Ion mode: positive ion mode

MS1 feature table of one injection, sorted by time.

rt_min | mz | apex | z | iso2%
7.73 | 415.234 | 6.9e3 | - | -
7.74 | 229.139 | 6.3e3 | - | -
7.74 | 239.237 | 3.6e3 | - | -
7.76 | 194.153 | 1.7e4 | - | -
7.76 | 733.554 | 6.2e3 | - | -
7.77 | 383.204 | 4.8e3 | - | -
7.77 | 400.303 | 4.7e3 | - | -
7.78 | 492.345 | 1.3e4 | - | -
7.78 | 369.337 | 1.0e4 | 1 | -
7.78 | 889.523 | 6.6e3 | - | -
7.78 | 548.303 | 4.9e3 | 1 | -
7.78 | 428.334 | 4.7e3 | 1 | -
7.78 | 678.504 | 3.6e3 | - | -
7.79 | 533.342 | 1.2e4 | - | -
7.79 | 554.318 | 1.1e4 | 1 | -
7.79 | 236.073 | 5.0e3 | - | -
7.79 | 281.212 | 4.3e3 | - | -
7.79 | 210.127 | 1.2e4 | 1 | -
7.79 | 256.263 | 4.2e3 | - | -
7.79 | 280.095 | 4.1e3 | - | -
7.80 | 538.483 | 1.7e4 | 1 | -
7.80 | 460.278 | 4.4e3 | 1 | -
7.80 | 584.473 | 4.4e3 | - | -
7.80 | 665.464 | 7.8e3 | - | -
7.80 | 104.107 | 6.4e3 | - | -
7.81 | 512.500 | 2.4e4 | 1 | 6
7.81 | 513.502 | 8.4e3 | 1 | -
7.81 | 166.103 | 4.5e3 | - | -
7.81 | 369.210 | 3.8e3 | - | -
7.81 | 387.182 | 1.4e4 | 1 | 35
7.81 | 313.253 | 6.9e3 | - | -
7.81 | 385.184 | 3.6e3 | - | -
7.82 | 441.249 | 6.7e3 | - | -
7.82 | 540.445 | 4.3e3 | 1 | -
7.83 | 580.334 | 2.0e4 | - | -
7.83 | 518.360 | 1.9e4 | 1 | -
7.83 | 395.351 | 1.5e4 | 1 | -
7.83 | 536.607 | 1.3e4 | - | -
7.83 | 515.310 | 7.4e3 | - | -
7.83 | 713.441 | 4.6e3 | 1 | -
7.84 | 496.415 | 3.7e3 | 1 | -
7.84 | 600.400 | 2.2e4 | 1 | -
7.84 | 768.576 | 8.7e3 | - | -
7.84 | 601.399 | 6.3e3 | - | -
7.85 | 363.182 | 2.6e4 | 1 | 35
7.85 | 351.229 | 1.2e4 | 1 | -
7.85 | 289.250 | 7.3e3 | - | -
7.85 | 366.190 | 5.7e3 | 1 | 27
7.85 | 251.237 | 5.5e3 | - | -
7.85 | 345.208 | 4.3e3 | - | -
7.85 | 325.168 | 3.7e3 | - | -
7.85 | 351.225 | 1.2e4 | 1 | -
7.85 | 199.188 | 9.3e3 | - | -
7.85 | 742.546 | 5.4e3 | - | -
7.86 | 794.582 | 5.0e3 | - | -
7.86 | 457.352 | 4.6e3 | 1 | -
7.86 | 167.987 | 4.2e3 | - | -
7.87 | 371.098 | 1.0e4 | 1 | 22
7.87 | 355.069 | 8.9e3 | 1 | -
7.87 | 100.511 | 4.9e3 | - | -
7.87 | 69.995 | 4.0e3 | - | -
7.87 | 559.131 | 1.5e4 | 1 | 34
7.87 | 165.990 | 9.9e3 | - | -
7.87 | 282.277 | 4.1e3 | - | -
7.88 | 427.304 | 7.1e3 | - | -
7.88 | 539.349 | 4.4e3 | - | -
7.88 | 279.092 | 2.4e4 | - | -
7.89 | 100.957 | 6.6e3 | - | -
7.89 | 98.962 | 1.8e4 | - | -
7.89 | 343.786 | 6.3e3 | - | -
7.89 | 236.073 | 5.7e3 | - | -
7.89 | 865.522 | 5.1e3 | - | -
7.90 | 91.506 | 1.5e4 | - | -
7.90 | 140.997 | 1.3e4 | - | -
7.90 | 856.577 | 4.9e3 | - | -
7.90 | 868.541 | 3.6e3 | - | -
7.90 | 229.142 | 7.7e3 | - | -
7.90 | 516.385 | 3.9e3 | - | -
7.91 | 99.513 | 1.1e4 | - | -
7.91 | 489.361 | 8.6e3 | - | -
7.91 | 142.989 | 5.7e3 | - | -
7.91 | 825.477 | 4.6e3 | 1 | 26
7.91 | 460.279 | 4.2e3 | - | -
7.91 | 337.104 | 4.3e3 | - | -
7.92 | 444.332 | 1.7e4 | 1 | -
7.92 | 236.070 | 5.7e3 | - | -
7.92 | 472.361 | 6.5e3 | - | -
7.92 | 406.264 | 5.9e3 | - | -
7.92 | 706.581 | 3.9e3 | - | -
7.93 | 749.520 | 4.3e3 | - | -
7.93 | 709.491 | 4.6e3 | 1 | -
7.93 | 471.331 | 4.0e3 | - | -
7.94 | 577.413 | 1.3e4 | - | -
7.94 | 328.318 | 8.3e3 | - | -
7.94 | 247.167 | 3.9e3 | - | -
7.94 | 562.389 | 5.9e3 | 1 | -
7.94 | 145.954 | 4.4e3 | - | -
7.95 | 184.985 | 1.5e4 | - | -
7.95 | 143.959 | 8.9e3 | - | -
7.95 | 166.104 | 6.1e3 | - | -
7.95 | 186.981 | 6.0e3 | - | -
7.95 | 562.382 | 5.9e3 | 1 | -
7.95 | 863.503 | 3.9e3 | - | -
7.95 | 220.023 | 3.7e3 | - | -
7.96 | 488.357 | 3.1e4 | - | -
7.96 | 428.336 | 7.9e3 | - | -
7.96 | 604.439 | 4.3e3 | - | -
7.97 | 604.434 | 4.2e3 | - | -
7.98 | 538.328 | 2.5e4 | 1 | -
7.98 | 494.590 | 2.0e4 | - | -
7.98 | 322.348 | 6.4e3 | 1 | -
7.98 | 667.559 | 6.0e3 | 1 | -
7.98 | 343.791 | 4.8e3 | - | -
7.98 | 626.401 | 4.3e3 | 1 | -
7.98 | 473.298 | 7.4e3 | - | -
7.99 | 796.513 | 7.3e3 | - | -
7.99 | 167.987 | 3.9e3 | - | -
7.99 | 354.284 | 6.9e3 | - | -
8.00 | 558.336 | 6.0e3 | - | -
8.01 | 125.986 | 2.8e4 | - | -
8.01 | 332.336 | 1.9e4 | - | -
8.01 | 393.211 | 8.9e3 | - | -
8.01 | 310.311 | 8.3e3 | - | -
8.01 | 167.991 | 6.2e3 | - | -
8.01 | 564.339 | 2.7e4 | 1 | -
8.01 | 520.607 | 2.6e4 | - | -
8.01 | 377.241 | 2.1e4 | 1 | 6
8.01 | 389.197 | 2.1e4 | - | -
8.01 | 391.194 | 8.0e3 | 1 | -
8.01 | 499.314 | 7.0e3 | 1 | -
8.01 | 387.195 | 4.4e3 | - | -
8.02 | 562.414 | 6.9e3 | 1 | -
8.02 | 348.362 | 4.9e3 | 1 | -
8.02 | 706.571 | 4.8e3 | - | -
8.02 | 718.570 | 4.7e3 | - | -
8.03 | 166.104 | 5.6e3 | - | -
8.03 | 812.604 | 5.1e3 | - | -
8.03 | 422.303 | 5.0e3 | 1 | -
8.03 | 835.603 | 3.8e3 | - | -
8.03 | 561.404 | 3.7e3 | - | -
8.03 | 189.113 | 3.6e3 | - | -
8.04 | 279.092 | 2.2e4 | - | -
8.04 | 540.533 | 2.1e4 | 1 | -
8.04 | 538.422 | 1.1e4 | 1 | -
8.04 | 111.020 | 4.7e3 | - | -
8.04 | 163.098 | 3.8e3 | - | -
8.04 | 247.167 | 3.7e3 | - | -
8.04 | 217.107 | 7.2e3 | - | -
8.05 | 560.404 | 8.2e3 | - | -
8.06 | 330.282 | 6.1e3 | - | -
8.06 | 762.596 | 1.2e4 | - | -
8.06 | 560.410 | 7.9e3 | - | -
8.07 | 605.551 | 3.8e3 | - | -
8.07 | 236.070 | 6.6e3 | - | -
8.08 | 564.438 | 1.9e4 | 1 | -
8.08 | 396.220 | 6.4e3 | - | -
8.08 | 104.107 | 5.9e3 | - | -
8.09 | 586.420 | 2.2e4 | 1 | -
8.09 | 889.522 | 9.9e3 | 1 | -
8.09 | 867.539 | 8.8e3 | 1 | -
8.09 | 354.193 | 7.2e3 | - | -
8.09 | 459.289 | 6.1e3 | - | -
8.09 | 393.218 | 5.9e3 | 1 | -
8.10 | 372.289 | 3.8e3 | - | -
8.11 | 220.023 | 4.4e3 | - | -
8.12 | 229.142 | 4.8e3 | - | -
8.13 | 546.391 | 2.7e4 | 1 | 7
8.13 | 339.182 | 1.9e4 | 1 | 36
8.13 | 670.419 | 5.4e3 | - | -
8.13 | 824.551 | 4.2e3 | - | -
8.13 | 643.256 | 3.6e3 | - | -
8.13 | 218.148 | 3.6e3 | - | -
8.14 | 872.534 | 2.8e4 | 1 | 25
8.14 | 740.529 | 2.7e4 | - | -
8.14 | 820.519 | 2.4e4 | 1 | 44
8.14 | 380.208 | 2.2e4 | 1 | 37
8.14 | 568.371 | 1.9e4 | 1 | -
8.14 | 793.554 | 1.9e4 | - | -
8.14 | 812.555 | 1.5e4 | - | -
8.14 | 798.538 | 1.5e4 | - | -
8.14 | 840.581 | 1.3e4 | - | -
8.14 | 700.487 | 1.3e4 | - | -
8.14 | 835.659 | 1.1e4 | - | -
8.14 | 247.241 | 9.7e3 | 1 | -
8.14 | 378.209 | 8.8e3 | 1 | -
8.14 | 721.469 | 8.4e3 | - | -
8.14 | 805.059 | 8.2e3 | - | -
8.14 | 836.608 | 8.1e3 | - | -
8.14 | 339.286 | 7.2e3 | 1 | -
8.14 | 713.439 | 7.2e3 | - | -
8.14 | 283.261 | 7.1e3 | - | -
8.14 | 898.550 | 7.0e3 | 1 | -
8.14 | 714.504 | 5.8e3 | 1 | -
8.14 | 719.457 | 5.2e3 | 1 | -
8.14 | 638.452 | 5.2e3 | 1 | -
8.14 | 362.237 | 4.3e3 | - | -
8.14 | 599.499 | 4.2e3 | 1 | -
8.14 | 739.520 | 4.2e3 | - | -
8.14 | 465.236 | 4.0e3 | - | -
8.14 | 656.456 | 3.8e3 | 1 | -
8.14 | 803.516 | 3.8e3 | - | -
8.14 | 792.574 | 3.1e4 | - | -
8.14 | 780.831 | 2.8e4 | 1 | -
8.14 | 850.547 | 2.7e4 | 1 | 26
8.14 | 794.562 | 2.7e4 | - | -
8.14 | 816.583 | 2.4e4 | 1 | 39
8.14 | 666.480 | 2.4e4 | 1 | 13
8.14 | 625.389 | 2.4e4 | 1 | 7
8.14 | 681.575 | 2.0e4 | 1 | 10
8.14 | 745.475 | 1.8e4 | 1 | 25
8.14 | 481.265 | 1.7e4 | 1 | 27
8.14 | 764.541 | 1.5e4 | 1 | -
8.14 | 808.867 | 1.5e4 | - | -
8.14 | 783.068 | 1.2e4 | - | -
8.14 | 846.524 | 1.2e4 | 1 | -
8.14 | 802.531 | 1.2e4 | - | -
8.14 | 876.563 | 9.2e3 | 1 | 31
8.14 | 778.814 | 8.8e3 | - | -
8.14 | 726.040 | 6.6e3 | - | -
8.14 | 749.517 | 6.2e3 | 1 | -
8.14 | 337.105 | 6.0e3 | - | -
8.14 | 630.446 | 5.4e3 | - | -
8.14 | 349.182 | 5.4e3 | - | -
8.14 | 706.582 | 5.2e3 | - | -
8.14 | 723.812 | 4.6e3 | - | -
8.14 | 542.485 | 4.2e3 | 1 | -
8.14 | 842.599 | 3.9e3 | - | -
8.14 | 734.583 | 3.6e3 | - | -
8.15 | 741.531 | 2.4e4 | 1 | -
8.15 | 728.519 | 2.3e4 | 1 | -
8.15 | 413.266 | 2.2e4 | 1 | -
8.15 | 184.073 | 2.0e4 | - | -
8.15 | 848.536 | 1.7e4 | 1 | -
8.15 | 796.513 | 1.5e4 | 1 | -
8.15 | 770.494 | 1.4e4 | 1 | 31
8.15 | 301.075 | 1.1e4 | - | -
8.15 | 327.227 | 8.2e3 | 1 | -
8.15 | 791.555 | 7.5e3 | - | -
8.15 | 437.192 | 6.7e3 | - | -
8.15 | 495.244 | 6.4e3 | 1 | -
8.15 | 796.618 | 4.9e3 | 1 | -
8.15 | 463.200 | 4.1e3 | - | -
8.15 | 421.228 | 3.7e3 | - | -
8.15 | 787.614 | 1.6e4 | - | -
8.15 | 361.234 | 1.6e4 | - | -
8.15 | 651.563 | 1.4e4 | 1 | -
8.15 | 359.241 | 7.2e3 | 1 | -
8.15 | 841.585 | 4.9e3 | - | -
8.15 | 473.263 | 4.6e3 | - | -
8.16 | 651.571 | 1.4e4 | 1 | -
8.16 | 795.506 | 4.2e3 | - | -
8.16 | 738.522 | 3.6e3 | - | -
8.17 | 305.157 | 5.2e3 | - | -
8.18 | 719.626 | 7.2e3 | 1 | -
8.18 | 612.434 | 6.4e3 | 1 | -
8.18 | 550.386 | 6.2e3 | - | -
8.18 | 572.372 | 5.2e3 | 1 | -
8.18 | 158.154 | 4.2e3 | - | -
8.21 | 788.615 | 1.0e4 | 1 | -
8.21 | 590.454 | 4.3e3 | 1 | -
8.21 | 310.309 | 3.1e4 | 1 | -
8.21 | 383.203 | 1.2e4 | - | -
8.22 | 357.137 | 7.2e3 | - | -
8.22 | 351.289 | 5.5e3 | - | -
8.22 | 220.023 | 4.7e3 | - | -
8.22 | 185.115 | 7.4e3 | - | -
8.22 | 220.026 | 4.8e3 | - | -
8.22 | 452.316 | 3.7e3 | - | -
8.23 | 473.300 | 2.3e4 | 1 | -
8.23 | 787.599 | 1.6e4 | - | -
8.23 | 451.318 | 1.5e4 | - | -
8.23 | 494.564 | 8.8e3 | 1 | -
8.23 | 794.588 | 4.1e3 | - | -
8.23 | 421.231 | 3.6e3 | - | -
8.23 | 471.330 | 3.6e3 | - | -
8.25 | 768.571 | 6.7e3 | - | -
8.25 | 236.070 | 6.3e3 | 1 | -
8.25 | 706.585 | 3.8e3 | - | -
8.26 | 354.284 | 7.8e3 | - | -
8.28 | 229.142 | 8.3e3 | - | -
8.28 | 610.574 | 3.8e3 | 1 | -
8.29 | 336.324 | 1.4e4 | 1 | -
8.29 | 516.387 | 3.9e3 | - | -
8.29 | 336.327 | 1.4e4 | 1 | -
8.29 | 247.167 | 4.5e3 | - | -
8.30 | 445.332 | 3.9e3 | - | -
8.30 | 229.139 | 8.4e3 | - | -
8.30 | 568.426 | 7.6e3 | 1 | 9
8.30 | 162.102 | 3.7e3 | - | -
8.32 | 236.070 | 6.4e3 | - | -
8.33 | 236.073 | 6.5e3 | - | -
8.33 | 166.105 | 6.6e3 | - | -
8.33 | 149.082 | 5.1e3 | - | -
8.35 | 136.022 | 6.1e3 | - | -
8.35 | 429.320 | 3.9e3 | - | -
8.36 | 762.596 | 7.1e3 | - | -
8.36 | 165.113 | 3.8e3 | - | -
8.36 | 425.213 | 9.5e3 | - | -
8.37 | 341.304 | 1.2e4 | 1 | -
8.37 | 312.090 | 6.2e3 | 1 | 20
8.37 | 229.142 | 8.9e3 | - | -
8.37 | 534.390 | 4.2e3 | 1 | -
8.38 | 633.146 | 3.9e3 | 1 | 49
8.39 | 220.023 | 5.0e3 | - | -
8.39 | 744.588 | 4.3e3 | - | -
8.39 | 371.099 | 3.7e3 | 1 | -
8.39 | 685.433 | 1.3e4 | - | -
8.40 | 665.462 | 5.8e3 | - | -
8.41 | 709.505 | 7.2e3 | 1 | -
8.41 | 686.436 | 5.1e3 | 1 | -
8.41 | 343.290 | 4.2e3 | - | -
8.42 | 663.451 | 2.3e4 | - | -
8.43 | 708.505 | 1.8e4 | - | -
8.43 | 762.597 | 5.5e3 | - | -
8.43 | 522.596 | 1.0e4 | 1 | 8
8.43 | 247.167 | 4.8e3 | - | -
8.44 | 229.139 | 9.7e3 | - | -
8.44 | 220.026 | 5.1e3 | - | -
8.44 | 523.595 | 3.8e3 | 1 | -
8.44 | 621.434 | 4.6e3 | - | -
8.45 | 776.580 | 4.3e3 | - | -
8.46 | 428.329 | 4.1e3 | - | -
8.47 | 217.107 | 7.9e3 | - | -
8.47 | 737.513 | 5.0e3 | 1 | -
8.48 | 110.071 | 5.6e3 | - | -
8.48 | 688.531 | 1.6e4 | 1 | 11
8.48 | 693.488 | 8.2e3 | 1 | 12
8.50 | 644.507 | 1.9e4 | 1 | 9
8.50 | 649.462 | 1.4e4 | 1 | -
8.51 | 167.993 | 9.1e3 | - | -
8.51 | 393.215 | 9.0e3 | - | -
8.51 | 220.023 | 5.1e3 | - | -
8.52 | 605.438 | 2.6e4 | 1 | -
8.52 | 600.481 | 2.1e4 | 1 | -
8.52 | 556.456 | 1.7e4 | - | -
8.52 | 540.462 | 4.6e3 | 1 | -
8.52 | 471.330 | 4.1e3 | - | -
8.52 | 517.386 | 2.3e4 | 1 | 6
8.52 | 512.426 | 6.5e3 | 1 | -
8.52 | 427.304 | 5.8e3 | - | -
8.52 | 584.486 | 4.9e3 | 1 | -
8.52 | 788.613 | 4.8e3 | - | -
8.53 | 261.130 | 8.0e3 | - | -
8.53 | 473.358 | 7.8e3 | 1 | -
8.54 | 229.140 | 9.8e3 | - | -
8.54 | 97.076 | 3.7e3 | - | -
8.55 | 217.104 | 8.0e3 | - | -
8.55 | 236.073 | 6.6e3 | - | -
8.58 | 261.133 | 7.7e3 | - | -
8.58 | 166.106 | 6.4e3 | - | -
8.59 | 121.028 | 3.6e3 | - | -
8.59 | 413.470 | 1.8e4 | 1 | -
8.59 | 149.023 | 1.2e4 | - | -
8.59 | 429.239 | 5.9e3 | 1 | 11
8.60 | 236.070 | 6.7e3 | - | -
8.60 | 261.130 | 7.9e3 | - | -
8.62 | 118.066 | 6.0e3 | - | -
8.64 | 234.040 | 2.1e4 | - | -
8.64 | 401.339 | 4.8e3 | 1 | -
8.64 | 301.075 | 4.4e3 | - | -
8.65 | 805.554 | 9.7e3 | - | -
8.65 | 550.626 | 8.2e3 | 1 | -
8.65 | 136.021 | 5.8e3 | - | -
8.65 | 220.026 | 6.4e3 | - | -
8.65 | 669.413 | 3.9e3 | - | -
8.66 | 403.239 | 3.9e3 | - | -
8.67 | 459.301 | 7.5e3 | 1 | 11
8.67 | 248.055 | 4.2e3 | - | -
8.67 | 481.282 | 3.7e3 | 1 | -
8.67 | 220.023 | 6.5e3 | - | -
8.74 | 261.130 | 6.5e3 | - | -
8.75 | 321.316 | 9.4e3 | 1 | -
8.75 | 321.312 | 9.4e3 | 1 | -
8.76 | 236.070 | 5.0e3 | - | -
8.81 | 761.583 | 8.5e3 | - | -
8.83 | 312.324 | 9.2e3 | 1 | 5
8.83 | 236.073 | 3.9e3 | - | -
8.85 | 220.026 | 5.1e3 | - | -
8.86 | 166.104 | 5.4e3 | - | -
8.86 | 441.297 | 4.1e3 | 1 | -
8.87 | 560.500 | 7.6e3 | 1 | 7
8.87 | 521.510 | 6.0e3 | 1 | -
8.87 | 236.073 | 4.4e3 | - | -
8.89 | 520.509 | 1.6e4 | - | -
8.92 | 217.104 | 5.3e3 | - | -
8.93 | 220.023 | 5.0e3 | - | -
9.00 | 284.298 | 2.5e4 | - | -
9.00 | 209.203 | 2.3e4 | - | -
9.00 | 332.335 | 1.9e4 | 1 | -
9.00 | 280.096 | 6.9e3 | - | -
9.00 | 316.930 | 6.7e3 | - | -
9.00 | 132.056 | 3.6e3 | - | -
9.01 | 581.363 | 3.9e3 | - | -
9.02 | 279.092 | 6.3e3 | - | -
9.11 | 220.026 | 4.7e3 | - | -
9.15 | 217.107 | 4.6e3 | - | -
9.18 | 220.023 | 4.7e3 | - | -
9.26 | 761.583 | 5.3e3 | - | -
9.32 | 785.583 | 4.2e3 | - | -
9.33 | 405.259 | 5.9e3 | - | -
